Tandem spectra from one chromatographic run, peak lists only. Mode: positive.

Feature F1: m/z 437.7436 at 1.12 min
strong (>30%): 127.083 244.129 155.080 70.060 380.228 283.177 129.099 186.122
medium (5-30%): 147.074 126.051

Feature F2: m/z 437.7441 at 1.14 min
strong (>30%): 127.083 70.061 155.079 244.129 283.177 380.231 186.121
medium (5-30%): 129.100 126.051 147.072

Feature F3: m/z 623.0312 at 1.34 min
strong (>30%): 540.007 623.038 558.021
medium (5-30%): 413.985

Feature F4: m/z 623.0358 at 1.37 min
strong (>30%): 540.007 623.027 477.984 558.023 456.002

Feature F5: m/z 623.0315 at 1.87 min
strong (>30%): 540.001 623.035 455.987 477.988
medium (5-30%): 558.026 331.948

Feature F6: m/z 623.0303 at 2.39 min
strong (>30%): 623.033 540.009 475.988 331.952
medium (5-30%): 455.997

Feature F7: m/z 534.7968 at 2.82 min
strong (>30%): 127.084 155.079 70.060 283.179 380.230 98.056 126.052
medium (5-30%): 244.130 195.111 129.099

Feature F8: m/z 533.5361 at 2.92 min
strong (>30%): 127.084 155.079 380.233 283.176 244.129 70.059 98.055 126.051
medium (5-30%): 186.123 195.110

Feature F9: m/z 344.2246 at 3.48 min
strong (>30%): 129.099 173.126 86.093 84.076
medium (5-30%): 299.210 228.132 182.128 157.130 228.171 185.129

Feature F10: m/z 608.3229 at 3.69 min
strong (>30%): 159.090 173.127 234.108 130.047 147.074
medium (5-30%): 298.158 129.101 70.060 315.179 217.081

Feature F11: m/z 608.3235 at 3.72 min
strong (>30%): 159.090 234.108 173.127 147.075 130.047 129.099
medium (5-30%): 315.184 217.079 298.155 70.060

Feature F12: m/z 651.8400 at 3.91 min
strong (>30%): 129.100 173.126 84.076
medium (5-30%): 86.093 213.087 201.122 258.110 70.058 185.092 457.243

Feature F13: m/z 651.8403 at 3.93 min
strong (>30%): 129.099 173.127 84.076
medium (5-30%): 258.108 86.091 201.123 213.086 342.134 200.138 240.136

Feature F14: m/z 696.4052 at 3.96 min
strong (>30%): 696.405 255.145
medium (5-30%): 230.152 256.146 86.092 272.172 313.156 173.125 183.149 312.156

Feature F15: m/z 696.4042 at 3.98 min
strong (>30%): 696.402 255.143
medium (5-30%): 86.092 312.157 272.167
weak (<5%): 175.122

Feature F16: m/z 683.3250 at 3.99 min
strong (>30%): 229.154 327.130 244.092 345.141
medium (5-30%): 440.215 309.122 328.123 133.057 230.157 301.116

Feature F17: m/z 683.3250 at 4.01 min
strong (>30%): 244.092 327.130 229.154 345.140
medium (5-30%): 440.216 310.103 230.160 227.065 133.057 309.117

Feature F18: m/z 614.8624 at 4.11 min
strong (>30%): 187.106
medium (5-30%): 86.093 173.131 288.158 129.099 345.175 72.075 70.060 201.117 188.113

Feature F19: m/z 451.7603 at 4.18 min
strong (>30%): 173.126 254.162 86.092 237.135
medium (5-30%): 70.060 185.100 302.171 401.233 174.129 373.235

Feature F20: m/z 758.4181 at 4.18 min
strong (>30%): 187.106
medium (5-30%): 288.156 201.088 188.108 173.091 86.093 215.136 70.060 129.098 375.152

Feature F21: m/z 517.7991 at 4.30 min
strong (>30%): 120.077 173.127 129.099 201.085 201.122 102.051
medium (5-30%): 84.077 84.040 86.092 228.172

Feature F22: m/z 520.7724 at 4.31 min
strong (>30%): 120.078 173.128 201.086 129.099 102.051 201.122
medium (5-30%): 84.077 84.040 86.091 177.101

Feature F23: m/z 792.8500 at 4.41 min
strong (>30%): 229.154
medium (5-30%): 245.075 455.176 340.147 230.159 360.103 70.059 86.092 699.246 216.099

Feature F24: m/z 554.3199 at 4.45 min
strong (>30%): 229.153
medium (5-30%): 86.092 230.154 70.058 129.099 211.138 267.120 295.116 84.076 279.121

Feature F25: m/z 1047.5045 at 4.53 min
strong (>30%): 274.092 204.086 292.104
medium (5-30%): 138.052 168.063 366.140 167.031 244.130 186.073 275.098

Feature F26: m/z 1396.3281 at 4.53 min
strong (>30%): 274.092 292.103 366.141 204.085 657.239
medium (5-30%): 168.064 803.301 367.141 512.195 454.154

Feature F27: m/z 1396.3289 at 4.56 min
strong (>30%): 274.093 292.103 204.085 366.142
medium (5-30%): 657.234 168.065 367.144 186.073 454.157 658.235

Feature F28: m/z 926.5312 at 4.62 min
strong (>30%): 922.009 923.012
medium (5-30%): 924.001 789.988 677.985 136.070
weak (<5%): 86.091 138.052 226.116 355.169

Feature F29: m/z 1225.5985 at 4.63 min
strong (>30%): 274.092 204.084 292.102
medium (5-30%): 495.180 126.051 144.063 275.098 234.108 186.073 167.032

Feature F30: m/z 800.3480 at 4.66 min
strong (>30%): 229.154
medium (5-30%): 455.177 699.245 245.078 230.157 360.105 340.152 229.124 342.092 231.096

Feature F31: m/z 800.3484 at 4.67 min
strong (>30%): 229.154
medium (5-30%): 245.077 70.060 455.179 360.109 230.155 86.092 699.249 340.154 475.172

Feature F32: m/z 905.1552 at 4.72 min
strong (>30%): 234.108 147.074 430.231 701.346
medium (5-30%): 86.092 256.129 130.046 238.117 903.443 159.089

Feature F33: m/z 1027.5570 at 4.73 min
strong (>30%): 1027.558
medium (5-30%): 237.132
weak (<5%): 350.176 234.111 678.400 86.093 384.201 356.214 797.460 203.103

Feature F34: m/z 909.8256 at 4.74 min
strong (>30%): 234.108 147.073 430.231 256.129 86.092
medium (5-30%): 159.089 130.046 129.100 238.117 369.214

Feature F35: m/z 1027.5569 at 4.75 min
strong (>30%): 1027.555
medium (5-30%): 237.136 234.110 586.302
weak (<5%): 212.139 678.384 350.176 587.298 903.423 665.360

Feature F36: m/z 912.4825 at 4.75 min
strong (>30%): 234.108 147.074 430.232 256.129
medium (5-30%): 217.080 238.119 86.091 715.365 130.046 903.440

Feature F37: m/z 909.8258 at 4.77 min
strong (>30%): 234.108 147.074 86.092 430.230 715.365
medium (5-30%): 256.129 217.081 369.215 159.089 201.086

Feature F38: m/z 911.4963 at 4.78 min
strong (>30%): 234.108 147.075
medium (5-30%): 430.230 86.091 715.367 217.081 256.128 159.090 238.119 130.047

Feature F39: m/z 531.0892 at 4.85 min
strong (>30%): 86.093 129.099 187.143 84.076 226.155
medium (5-30%): 70.061 155.080 181.093 240.132 171.111

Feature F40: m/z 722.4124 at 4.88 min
strong (>30%): 623.282 624.284
medium (5-30%): 480.218 129.100 526.226 171.072 481.229 186.124 215.141 86.091

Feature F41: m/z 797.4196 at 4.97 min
strong (>30%): 169.132 373.152 197.127 316.129 458.240 312.193
medium (5-30%): 486.236 86.092 345.157 374.153

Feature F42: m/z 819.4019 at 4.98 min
strong (>30%): 819.401
medium (5-30%): 722.340
weak (<5%): 676.346 723.356 561.299 480.219 677.340 169.129 704.348 334.172

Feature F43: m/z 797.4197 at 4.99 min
strong (>30%): 169.132 373.152 197.127 458.242 486.235 316.129
medium (5-30%): 312.192 86.092 345.155 116.068

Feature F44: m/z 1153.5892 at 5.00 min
strong (>30%): 472.242
medium (5-30%): 668.361 473.243 486.238 169.132 669.365 458.241 682.355 262.103 326.172

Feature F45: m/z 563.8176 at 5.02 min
strong (>30%): 254.161 86.092 237.135 197.128 173.126 302.171 185.099
medium (5-30%): 373.236 401.230 259.155

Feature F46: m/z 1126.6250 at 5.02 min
strong (>30%): 1126.622
weak (<5%): 384.205 1027.535 450.247 678.391 449.247 212.141 302.169 685.360

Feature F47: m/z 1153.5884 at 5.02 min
strong (>30%): 472.241 668.362
medium (5-30%): 486.234 169.131 373.153 682.352 473.248 458.239 669.364 1149.614

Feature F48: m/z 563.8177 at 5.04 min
strong (>30%): 86.092 254.161 237.135 197.127 302.171 173.127
medium (5-30%): 185.100 312.156 70.059 225.124

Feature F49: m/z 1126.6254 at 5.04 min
strong (>30%): 1126.621
weak (<5%): 237.134 685.368 678.375 384.206 449.236 825.458 356.207 1028.567 212.139

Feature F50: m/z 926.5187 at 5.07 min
strong (>30%): 922.008 923.011
medium (5-30%): 570.351 439.259 244.090 211.143 924.020 324.228 789.981 680.401

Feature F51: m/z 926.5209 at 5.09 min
strong (>30%): 922.010 923.008
medium (5-30%): 570.352 439.255 789.990 924.013 357.176 211.144 677.976 571.358

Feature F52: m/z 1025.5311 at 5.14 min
strong (>30%): 344.182 486.237 169.132 373.152 458.241
medium (5-30%): 211.144 540.303 345.186 487.240 459.243

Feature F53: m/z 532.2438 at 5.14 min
strong (>30%): 451.727 452.228 346.659 452.729
medium (5-30%): 487.246 347.158 487.750 474.733 409.184 532.243

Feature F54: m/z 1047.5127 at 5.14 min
strong (>30%): 1047.513
medium (5-30%): 458.239 169.132
weak (<5%): 344.181 487.236 486.241 932.488 886.484 211.144 373.152

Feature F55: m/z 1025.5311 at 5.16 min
strong (>30%): 344.181 486.235 169.132 373.151 458.240
medium (5-30%): 211.142 540.303 345.186 487.237 583.284

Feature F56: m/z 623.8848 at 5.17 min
strong (>30%): 622.030
medium (5-30%): 187.143 540.012 86.093 311.147 173.086 270.138 226.153 325.160 227.176

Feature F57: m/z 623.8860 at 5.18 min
strong (>30%): 622.029 187.142
medium (5-30%): 272.158 477.991 86.091 540.009 284.197 173.090 157.096 129.100

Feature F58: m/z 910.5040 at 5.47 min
strong (>30%): 229.154 373.152 169.132 486.235 458.239
medium (5-30%): 316.129 230.156 459.243 86.091 345.158

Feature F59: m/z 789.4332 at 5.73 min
strong (>30%): 229.154 373.151 316.131
medium (5-30%): 537.266 326.171 169.131 458.242 486.236 454.230 86.092

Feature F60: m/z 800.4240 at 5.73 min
strong (>30%): 229.154
medium (5-30%): 373.151 316.129 169.131 86.091 230.158 458.241 259.112 326.170 486.237

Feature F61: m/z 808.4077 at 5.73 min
strong (>30%): 229.154 487.245 523.240 523.739 623.794 587.269 487.745 808.403 587.766
medium (5-30%): 373.151

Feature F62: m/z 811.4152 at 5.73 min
strong (>30%): 229.154 523.239 623.795 487.244
medium (5-30%): 487.747 811.411 615.785 523.741 637.791 587.267

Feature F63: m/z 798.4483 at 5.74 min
strong (>30%): 229.154
medium (5-30%): 373.150 316.129 458.240 86.092 169.132 230.156 480.220 259.106 537.266

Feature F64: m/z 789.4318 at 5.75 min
strong (>30%): 229.154 373.152 316.129
medium (5-30%): 169.131 537.268 326.171 86.092 259.107 70.060 458.240

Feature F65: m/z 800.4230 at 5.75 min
strong (>30%): 229.154
medium (5-30%): 373.153 169.131 230.159 316.130 458.239 86.092 183.148 537.265 486.243

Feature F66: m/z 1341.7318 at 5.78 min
strong (>30%): 514.288 486.237
medium (5-30%): 515.293 304.150 819.460 217.119 298.177 682.357 795.465 366.135

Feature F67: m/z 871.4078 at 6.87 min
strong (>30%): 437.194 453.166
medium (5-30%): 454.173 438.198 455.169 123.038 457.198 459.210 137.055 461.234

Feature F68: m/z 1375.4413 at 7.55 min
strong (>30%): 609.336 570.352
medium (5-30%): 571.360 496.250 610.335 328.162 592.308 581.350 906.501 211.140

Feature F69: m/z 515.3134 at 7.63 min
strong (>30%): 313.273 146.979 459.251
medium (5-30%): 86.091 314.279 240.100 184.075 460.255 257.247 104.102

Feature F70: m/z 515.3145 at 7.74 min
strong (>30%): 459.249 104.103 313.274
medium (5-30%): 146.979 460.251 86.092 478.332 184.072
weak (<5%): 105.106 85.095

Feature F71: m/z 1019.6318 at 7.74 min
strong (>30%): 496.341 518.322 104.103
medium (5-30%): 459.250 184.071 497.345 519.322 478.329 460.256 498.347

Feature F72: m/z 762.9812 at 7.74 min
strong (>30%): 104.104 459.249 518.322
medium (5-30%): 184.070 460.249 515.316 519.326 478.326 485.776 313.277

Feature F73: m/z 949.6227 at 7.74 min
strong (>30%): 496.339 518.322 104.104 459.252 497.346
medium (5-30%): 184.073 519.327 460.252 515.324 313.274

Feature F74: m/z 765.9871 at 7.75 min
strong (>30%): 104.102 459.246 518.327
medium (5-30%): 515.316 460.251 519.323 496.342 478.340 184.072 313.275

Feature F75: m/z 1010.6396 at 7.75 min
strong (>30%): 518.322 104.103 459.249
medium (5-30%): 519.327 496.341 460.252 184.070 515.314 497.347 105.106

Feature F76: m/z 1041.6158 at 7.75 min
strong (>30%): 518.323 496.342 104.103 459.250
medium (5-30%): 519.328 460.253 497.340 184.073 520.328 515.310

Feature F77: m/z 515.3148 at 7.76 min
strong (>30%): 459.249 104.103
medium (5-30%): 313.274 146.980 460.253 478.329 86.091 184.071
weak (<5%): 415.223 314.281

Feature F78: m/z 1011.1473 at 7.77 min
strong (>30%): 518.322 459.249 104.102 496.342
medium (5-30%): 519.324 339.288 497.342 184.075 515.320 460.250

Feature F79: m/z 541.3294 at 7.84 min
strong (>30%): 146.979 339.290
medium (5-30%): 485.266 86.091 340.293 184.071 247.238 486.267 123.040 135.115

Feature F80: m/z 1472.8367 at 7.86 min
strong (>30%): 609.337
medium (5-30%): 610.340 496.257 214.118 328.160 592.308 611.340 770.934 906.504 396.231

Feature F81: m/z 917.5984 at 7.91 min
strong (>30%): 339.291 438.302 480.310 482.264
medium (5-30%): 340.294 266.287 789.995 481.314 123.040 463.303

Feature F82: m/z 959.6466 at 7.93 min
strong (>30%): 522.357 184.072
medium (5-30%): 523.360 104.102 504.347 524.363
weak (<5%): 438.298 266.284 544.343 505.354

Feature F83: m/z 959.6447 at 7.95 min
strong (>30%): 522.358 184.073
medium (5-30%): 523.359 104.103 544.337 504.343 480.349 524.362 123.038
weak (<5%): 481.351

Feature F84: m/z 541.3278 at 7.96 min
strong (>30%): 485.264 104.103
medium (5-30%): 146.978 339.290 486.273 441.235
weak (<5%): 237.112 105.108 313.279 223.090

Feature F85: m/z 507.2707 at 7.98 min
strong (>30%): 184.072 313.276 195.002 507.272 176.990
medium (5-30%): 269.040 104.102 124.998 314.279 433.242

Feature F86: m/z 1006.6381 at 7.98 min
strong (>30%): 522.358 184.072
medium (5-30%): 104.103 523.364 585.191 504.338 529.252 603.205 823.420 824.421

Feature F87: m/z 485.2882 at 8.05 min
strong (>30%): 313.274
medium (5-30%): 314.280 155.007 98.980 85.096 95.079 173.018 137.055
weak (<5%): 235.121 123.035

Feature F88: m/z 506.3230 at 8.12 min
strong (>30%): 184.072 104.103
medium (5-30%): 124.996 86.091 105.109 366.310 334.308
weak (<5%): 365.306 185.076 81.065

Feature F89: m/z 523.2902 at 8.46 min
strong (>30%): 184.072 341.306
medium (5-30%): 104.103 342.311 173.020 98.980 354.298 155.008 124.998 86.093

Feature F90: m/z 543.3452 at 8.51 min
strong (>30%): 487.282 104.103
medium (5-30%): 341.307 488.284 86.091 146.979 443.256 269.136 477.231 123.037

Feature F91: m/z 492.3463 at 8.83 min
strong (>30%): 320.331
medium (5-30%): 338.344 321.335 155.008 339.345 109.097 418.311 98.980 95.082
weak (<5%): 181.080

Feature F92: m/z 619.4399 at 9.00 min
strong (>30%): 619.441
weak (<5%): 319.111 97.060 540.010 123.037 265.137

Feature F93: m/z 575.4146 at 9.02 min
strong (>30%): 575.414
weak (<5%): 137.054 329.155 183.060 321.167 323.145 181.083 264.277

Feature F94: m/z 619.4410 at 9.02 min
strong (>30%): 619.439
medium (5-30%): 109.100 540.008 477.983 83.044
weak (<5%): 181.048 359.262 141.089

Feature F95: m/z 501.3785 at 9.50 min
strong (>30%): 501.378
medium (5-30%): 123.039
weak (<5%): 499.260 140.065 137.059 179.061 223.093 237.149 221.113

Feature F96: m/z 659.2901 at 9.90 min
strong (>30%): 659.288
weak (<5%): 583.253 391.164 582.246 639.312 137.054 197.076 181.083 405.221 249.149

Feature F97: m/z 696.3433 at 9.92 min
strong (>30%): 659.288 581.243
medium (5-30%): 637.305 660.291 393.088 582.246 525.181 337.025 638.307
weak (<5%): 583.250

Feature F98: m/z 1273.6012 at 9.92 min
strong (>30%): 637.306 638.309
medium (5-30%): 581.243 582.249 639.313
weak (<5%): 525.180 583.247 640.310 659.290

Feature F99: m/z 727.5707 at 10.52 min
strong (>30%): 184.072
medium (5-30%): 668.499 123.038 146.978 542.491 255.128 544.497 545.503 137.055 237.107

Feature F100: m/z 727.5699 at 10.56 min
strong (>30%): 184.072
medium (5-30%): 668.500 123.037 146.979 137.055 545.508 542.489 544.509 124.996 223.096

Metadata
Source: Homo sapiens
Instrument: maXis
Study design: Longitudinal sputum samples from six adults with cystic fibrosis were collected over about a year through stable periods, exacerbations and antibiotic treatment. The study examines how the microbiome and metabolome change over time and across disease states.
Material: sputum
Clinical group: cystic fibrosis
Method: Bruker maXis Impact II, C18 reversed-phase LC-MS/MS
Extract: ethyl acetate and methanol
Title: Longitudinal CF Sputum Samples
MassIVE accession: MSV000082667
